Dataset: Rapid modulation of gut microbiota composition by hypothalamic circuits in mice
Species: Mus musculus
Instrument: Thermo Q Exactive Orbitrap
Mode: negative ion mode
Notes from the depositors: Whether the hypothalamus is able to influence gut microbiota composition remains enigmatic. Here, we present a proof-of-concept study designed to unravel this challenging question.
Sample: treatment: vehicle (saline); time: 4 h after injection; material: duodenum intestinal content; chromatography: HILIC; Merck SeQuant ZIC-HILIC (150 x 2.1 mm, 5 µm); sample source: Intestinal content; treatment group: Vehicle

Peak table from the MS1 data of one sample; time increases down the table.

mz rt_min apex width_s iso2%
90.9809 14.07 4.3e5 99 -
68.9958 14.07 4.0e5 35 -
226.9969 14.07 8.9e4 32 -
90.9918 14.07 5.8e4 35 -
349.1370 14.07 5.1e4 35 -
236.0052 14.07 4.9e4 39 -
558.0645 14.07 4.7e4 22 -
73.0297 14.07 4.6e4 205 -
84.0097 14.07 4.5e4 45 -
162.9411 14.07 4.4e4 32 -
121.9453 14.07 4.3e4 39 -
163.0412 14.07 4.3e4 70 -
277.1227 14.07 2.6e4 29 -
458.2981 14.13 4.2e5 16 -
91.0153 14.13 1.6e5 32 -
182.9812 14.13 1.3e5 64 -
88.0046 14.13 6.0e4 208 -
218.0788 14.18 2.5e5 13 -
232.9317 14.18 1.5e5 51 -
91.0272 14.23 3.3e5 22 -
119.9482 14.23 1.1e5 32 -
174.0029 14.23 7.2e4 35 -
159.9730 14.23 6.4e4 39 -
258.9156 14.23 4.4e4 39 -
168.9822 14.23 3.9e4 25 -
162.9835 14.23 2.9e4 22 -
112.9386 14.29 5.4e5 13 -
88.0412 14.29 2.8e5 16 -
248.9220 14.29 2.5e5 48 -
160.8431 14.29 2.4e5 35 -
162.8402 14.29 2.2e5 35 -
235.9540 14.29 1.7e5 29 -
217.9923 14.29 9.5e4 32 -
157.9773 14.29 9.5e4 42 -
164.8371 14.29 9.4e4 16 -
210.9840 14.29 8.8e4 42 -
181.9482 14.29 6.4e4 39 -
142.9830 14.29 6.2e4 39 -
248.9604 14.29 6.0e4 35 -
214.8805 14.29 5.9e4 16 -
221.9033 14.29 5.1e4 42 -
249.9423 14.29 5.1e4 51 -
82.9466 14.29 4.3e4 22 -
114.9911 14.29 4.1e4 42 -
311.2229 14.29 3.4e4 32 -
207.9193 14.29 3.3e4 29 -
73.9708 14.29 3.1e4 42 -
129.9770 14.34 2.9e5 45 -
228.9992 14.34 2.0e5 38 -
157.0129 14.34 1.3e5 42 -
189.8588 14.34 1.3e5 32 -
357.2507 14.34 9.9e4 13 -
102.9578 14.34 8.6e4 45 -
229.0061 14.34 7.8e4 86 -
208.9351 14.34 7.4e4 35 -
130.9587 14.34 6.9e4 48 -
178.9782 14.34 4.6e4 54 -
451.2698 14.34 3.1e4 22 -
157.0377 14.34 2.5e4 32 -
155.0474 14.39 1.7e5 106 -
182.9978 14.39 1.3e5 115 -
66.0098 14.39 1.1e5 26 -
72.0092 14.39 3.2e4 32 -
133.0103 14.45 8.7e4 26 -
162.0784 14.45 3.4e4 35 -
158.0582 14.50 5.3e5 323 -
401.1014 14.50 5.7e4 25 -
312.0253 14.50 3.7e4 51 -
274.0693 14.55 4.0e5 16 -
218.0359 14.55 3.0e5 32 -
122.9865 14.55 2.9e5 19 -
229.0617 14.55 1.4e5 16 -
280.0354 14.55 1.0e5 29 -
670.8155 14.55 6.3e4 13 -
125.0257 14.55 5.2e4 64 -
173.0575 14.55 3.9e4 35 -
160.0414 14.55 3.3e4 16 -
594.1960 14.60 3.4e5 16 -
220.0329 14.60 1.2e5 22 -
78.9593 14.60 1.0e5 19 -
272.0902 14.60 8.7e4 29 -
777.2648 14.60 7.5e4 13 -
227.9727 14.60 5.1e4 16 -
183.0052 14.60 4.9e4 131 -
662.1835 14.60 3.8e4 16 -
273.0200 14.66 4.9e5 48 -
479.1172 14.66 9.3e4 25 -
119.0362 14.66 8.8e4 182 -
78.9582 14.66 8.4e4 22 -
91.9907 14.66 7.4e4 51 -
168.0365 14.66 6.8e4 19 -
507.1179 14.66 4.9e4 25 -
159.0674 14.66 3.8e4 70 -
208.0548 14.66 3.0e4 61 -
75.0090 14.71 4.5e5 278 -
296.0516 14.71 2.0e5 41 -
317.0102 14.71 1.8e5 16 -
275.1247 14.71 1.1e5 13 -
255.0097 14.71 8.7e4 41 -
428.1205 14.71 7.1e4 29 -
91.0271 14.76 3.8e5 25 -
245.0544 14.76 2.4e5 38 -
306.0416 14.76 4.5e4 29 -
267.1460 14.82 2.6e5 13 -
133.0205 14.82 8.6e4 25 -
213.1249 14.82 3.3e4 29 -
82.9466 14.82 2.7e4 29 -
228.9992 14.87 1.7e5 22 -
253.1306 14.87 1.5e5 13 -
320.1730 14.87 5.2e4 19 -
103.0048 14.87 5.1e4 48 -
280.2363 14.87 3.2e4 26 -
162.0783 14.87 3.1e4 29 -
313.0418 14.87 2.5e4 38 -
354.1784 14.92 2.3e5 13 -
372.2253 14.92 1.0e5 13 -
93.0103 14.92 5.7e4 16 -
188.9825 14.92 4.4e4 35 -
96.9610 14.98 6.0e5 22 -
393.2144 14.98 1.6e5 13 -
83.0256 14.98 1.1e5 32 -
233.9304 14.98 3.7e4 54 -
169.0630 14.98 3.1e4 83 -
455.2261 15.03 1.0e5 13 -
88.9886 15.03 6.8e4 73 -
99.0095 15.03 4.2e4 29 -
118.0241 15.03 3.8e4 42 -
84.9437 15.03 3.6e4 29 -
267.9526 15.03 3.6e4 48 -
84.0097 15.03 3.4e4 22 -
299.2591 15.03 2.2e4 22 -
194.9283 15.08 5.7e5 10 -
148.0449 15.08 2.9e5 48 -
164.9485 15.08 2.6e5 22 -
134.8664 15.08 2.5e5 77 -
280.0260 15.08 2.3e5 16 -
216.9099 15.08 2.0e5 10 -
181.9386 15.08 1.8e5 22 -
173.0100 15.08 1.6e5 106 -
98.9569 15.08 1.1e5 10 -
191.0205 15.08 1.1e5 32 -
255.0293 15.08 8.5e4 29 -
124.9852 15.08 8.1e4 13 -
154.9199 15.08 6.7e4 16 -
113.0258 15.08 6.6e4 432 -
217.1199 15.08 6.0e4 19 -
174.0418 15.08 5.5e4 32 -
196.8857 15.08 4.8e4 19 -
135.0519 15.08 4.3e4 169 -
138.8614 15.08 4.0e4 35 -
216.9195 15.08 3.2e4 13 -
304.2365 15.08 2.9e4 32 -
68.9958 15.14 3.5e5 38 -
229.9375 15.14 7.1e4 70 -
72.9932 15.14 6.1e4 73 -
238.0207 15.14 5.5e4 22 -
249.9423 15.14 4.7e4 70 -
186.9304 15.14 4.1e4 19 -
132.8691 15.19 5.1e5 77 -
175.0257 15.19 3.3e5 70 -
248.9219 15.19 2.1e5 35 -
292.1667 15.19 1.4e5 13 -
232.9318 15.19 1.2e5 35 -
182.9807 15.19 9.5e4 35 -
135.9722 15.19 5.7e4 102 -
118.0062 15.19 3.4e4 26 -
163.0411 15.19 3.3e4 35 -
190.0190 15.19 3.0e4 29 -
113.0564 15.24 2.4e5 259 -
182.9824 15.24 1.4e5 35 -
286.1883 15.24 9.2e4 32 -
159.9664 15.24 6.0e4 35 -
181.0727 15.24 5.3e4 185 -
197.0568 15.24 2.8e4 29 -
172.0988 15.24 2.7e4 26 -
187.9425 15.30 1.1e5 61 -
130.9585 15.30 9.5e4 61 -
445.0535 15.30 8.2e4 16 -
236.0052 15.30 5.0e4 70 -
224.0416 15.30 3.7e4 32 -
364.0391 15.30 3.2e4 26 -
141.0318 15.30 2.9e4 42 -
141.0206 15.30 2.9e4 29 -
243.0625 15.30 2.8e4 26 -
68.9958 15.35 3.7e5 70 -
91.0127 15.35 1.7e5 45 -
90.9941 15.35 1.3e5 35 -
90.9929 15.35 1.1e5 22 -
217.9923 15.35 6.4e4 41 -
227.0777 15.35 3.3e4 45 -
144.0313 15.40 2.6e5 13 -
102.0205 15.40 1.9e5 13 -
125.0257 15.40 9.3e4 26 -
246.9878 15.40 5.4e4 112 -
192.0675 15.40 5.4e4 61 -
146.0664 15.40 5.3e4 185 -
327.0949 15.40 4.3e4 42 -
156.0676 15.40 3.8e4 45 -
213.1250 15.40 3.2e4 32 -
202.0726 15.40 3.0e4 38 -
62.9853 15.46 5.0e4 29 -
66.0097 15.51 1.0e5 204 -
82.9465 15.51 4.2e4 32 -
162.9835 15.51 3.7e4 125 -
258.1819 15.56 2.9e5 16 -
142.9829 15.56 4.6e4 32 -
180.9007 15.56 4.4e4 51 -
160.0415 15.56 3.7e4 64 -
145.9510 15.56 3.0e4 41 -
90.9859 15.61 8.6e4 48 -
243.0626 15.61 3.7e4 64 -
119.9482 15.67 2.1e5 51 -
180.9739 15.67 1.2e5 57 -
191.8561 15.67 6.9e4 25 -
197.9639 15.67 6.7e4 45 -
94.9726 15.67 5.3e4 156 -
152.9971 15.67 4.5e4 38 -
73.0296 15.67 3.7e4 13 -
162.8402 15.72 8.2e5 32 -
160.8431 15.72 8.1e5 32 -
187.8618 15.72 7.9e5 29 -
189.8589 15.72 4.8e5 32 -
130.0885 15.72 4.3e5 13 -
129.9769 15.72 3.8e5 57 -
68.9953 15.72 3.2e5 19 -
164.8371 15.72 3.0e5 29 -
88.0412 15.72 2.3e5 16 -
214.8805 15.72 1.7e5 35 -
116.0729 15.72 1.5e5 16 -
182.9970 15.72 1.2e5 109 -
160.9772 15.72 1.2e5 41 -
102.9577 15.72 1.1e5 64 -
175.9697 15.72 7.5e4 35 -
226.9969 15.72 6.6e4 70 -
185.8666 15.72 5.9e4 25 -
148.9712 15.72 5.9e4 45 -
161.8770 15.72 5.4e4 48 -
216.8775 15.72 5.3e4 51 -
143.0361 15.72 4.0e4 54 -
148.0449 15.77 2.5e5 45 -
136.8643 15.77 1.2e5 86 -
372.2257 15.77 9.8e4 10 -
170.8718 15.77 5.5e4 35 -
118.9053 15.77 4.7e4 51 -
208.0548 15.77 4.1e4 25 -
134.0009 15.77 4.1e4 29 -
240.9111 15.77 4.0e4 57 -
126.0210 15.77 3.8e4 80 -
137.0468 15.77 3.0e4 19 -
91.0275 15.83 4.2e5 77 -
253.1306 15.83 3.2e5 13 -
90.9804 15.83 2.9e5 16 -
254.0153 15.83 1.2e5 70 -
229.0045 15.83 1.0e5 64 -
113.0499 15.83 6.9e4 329 -
121.9453 15.83 6.7e4 70 -
130.9849 15.83 6.4e4 51 -
258.9156 15.83 6.0e4 67 -
224.0416 15.83 5.5e4 22 -
159.0616 15.83 3.1e4 29 -
158.9796 15.88 7.3e5 51 -
345.2146 15.88 1.2e5 22 -
340.1632 15.88 9.0e4 13 -
226.9665 15.88 8.3e4 38 -
159.8797 15.88 8.0e4 29 -
210.9321 15.88 5.4e4 35 -
248.9604 15.88 5.0e4 48 -
236.9539 15.88 3.8e4 41 -
144.0466 15.88 3.8e4 51 -
238.0206 15.88 3.1e4 25 -
185.0575 15.88 2.9e4 19 -
539.2823 15.93 1.3e5 13 -
174.0028 15.93 1.3e5 41 -
182.9810 15.93 9.3e4 19 -
164.9581 15.93 8.0e4 77 -
107.9951 15.93 5.7e4 140 -
147.9641 15.93 3.7e4 45 -
258.1819 15.99 3.2e5 13 -
235.9539 15.99 2.6e5 38 -
157.0129 15.99 1.8e5 41 -
157.9773 15.99 1.4e5 67 -
208.9352 15.99 1.0e5 38 -
162.9411 15.99 5.7e4 48 -
183.0003 15.99 5.3e4 57 -
82.9466 15.99 4.7e4 41 -
146.9246 15.99 3.1e4 41 -
269.0880 16.04 3.5e4 32 -
312.9291 16.04 3.4e4 25 -
62.9854 16.04 2.9e4 41 -
318.1430 16.15 8.6e5 13 -
226.0697 16.15 8.3e5 16 -
273.0201 16.15 4.9e5 13 -
90.9810 16.15 4.3e5 51 -
331.1139 16.15 4.2e5 13 -
222.0501 16.15 4.0e5 19 -
239.0401 16.15 3.3e5 16 -
162.0712 16.15 2.7e5 13 -
340.1253 16.15 2.6e5 13 -
155.0605 16.15 2.4e5 10 -
190.0398 16.15 2.3e5 16 -
231.0612 16.15 1.4e5 16 -
212.0215 16.15 1.3e5 16 -
327.1544 16.15 1.2e5 13 -
252.0393 16.15 9.5e4 13 -
253.9872 16.15 8.3e4 19 -
154.9998 16.15 5.5e4 42 -
214.0185 16.15 5.3e4 16 -
153.0317 16.15 5.1e4 83 -
173.0943 16.15 4.9e4 38 -
228.9992 16.20 1.5e5 38 -
248.0513 16.20 9.0e4 19 -
199.0509 16.20 7.1e4 13 -
181.9482 16.20 3.7e4 73 -
90.9863 16.25 7.0e4 131 -
290.0369 16.25 6.6e4 22 -
221.0326 16.25 3.7e4 13 -
235.9540 16.30 1.8e5 13 -
119.9483 16.36 2.0e5 16 -
134.8664 16.36 1.9e5 13 -
84.9913 16.36 3.5e4 48 -
555.0885 16.41 5.4e4 19 -
533.1048 16.46 8.6e5 16 -
91.0273 16.46 4.3e5 16 -
229.0055 16.46 1.1e5 86 -
345.2144 16.46 9.5e4 19 -
255.0097 16.46 6.4e4 99 -
127.0526 16.46 4.5e4 73 -
114.0208 16.46 4.3e4 45 -
84.0097 16.46 4.0e4 67 -
183.0557 16.46 3.4e4 29 -
127.0050 16.46 2.7e4 22 -
160.0448 16.46 2.3e4 26 -
219.1104 16.52 5.4e5 13 -
183.1135 16.52 3.9e5 13 -
131.0838 16.52 3.7e5 13 -
241.0921 16.52 3.3e5 16 -
236.1004 16.52 2.0e5 16 -
209.0817 16.52 8.2e4 16 -
517.2621 16.52 7.7e4 16 -
126.0210 16.52 5.1e4 35 -
129.0332 16.52 3.9e4 22 -
192.0676 16.52 3.5e4 38 -
172.0989 16.52 3.5e4 16 -
319.0351 16.52 2.8e4 16 -
162.0572 16.57 5.0e4 26 -
299.0965 16.57 4.5e4 16 -
196.0552 16.57 3.3e4 51 -
327.0948 16.57 3.2e4 29 -
182.9978 16.62 1.2e5 185 -
135.0519 16.62 4.5e4 45 -
243.0096 16.62 3.2e4 26 -
165.0569 16.62 3.0e4 35 -
255.1100 16.68 3.1e5 13 -
160.8431 16.73 9.5e5 13 -
162.8402 16.73 9.1e5 13 -
187.8618 16.73 8.6e5 13 -
126.9372 16.73 8.0e5 211 -
189.8589 16.73 5.4e5 13 -
164.8372 16.73 2.8e5 13 -
214.8805 16.73 2.1e5 13 -
96.0100 16.73 6.2e4 64 -
164.9485 16.73 4.8e4 96 -
236.0053 16.73 4.2e4 16 -
225.0998 16.79 2.9e5 19 -
248.9220 16.79 1.7e5 16 -
288.0948 16.79 1.1e5 13 -
568.3099 16.79 1.0e5 13 -
203.9373 16.79 9.9e4 42 -
249.9422 16.79 3.3e4 48 -
160.0415 16.84 3.2e4 42 -
90.9812 16.89 4.2e5 51 -
142.9829 16.89 6.4e4 42 -
164.0294 16.89 4.2e4 57 -
187.0090 16.89 3.8e4 22 -
145.0994 16.94 4.0e5 16 -
172.9587 16.94 9.4e4 51 -
291.0285 16.94 8.8e4 16 -
185.0130 16.94 8.6e4 19 -
210.9321 16.94 4.8e4 160 -
262.9895 16.94 4.7e4 16 -
235.9539 17.00 5.6e5 41 -
208.9351 17.00 1.4e5 67 -
164.9580 17.00 9.2e4 99 -
114.9911 17.00 5.7e4 48 -
88.0045 17.00 5.3e4 77 -
154.0587 17.00 5.2e4 154 -
313.9307 17.00 4.3e4 16 -
237.9504 17.00 4.0e4 70 -
73.0297 17.00 3.0e4 64 -
244.1667 17.05 9.2e4 10 -
68.9958 17.10 3.5e5 32 -
224.0416 17.10 5.3e4 475 -
302.1360 17.10 2.8e4 16 -
148.0450 17.16 2.1e5 70 -
254.0154 17.16 9.1e4 73 -
162.0571 17.16 4.2e4 22 -
137.0467 17.16 4.1e4 70 -
160.0626 17.16 3.6e4 45 -
154.9294 17.16 3.1e4 22 -
255.1099 17.21 7.5e5 13 -
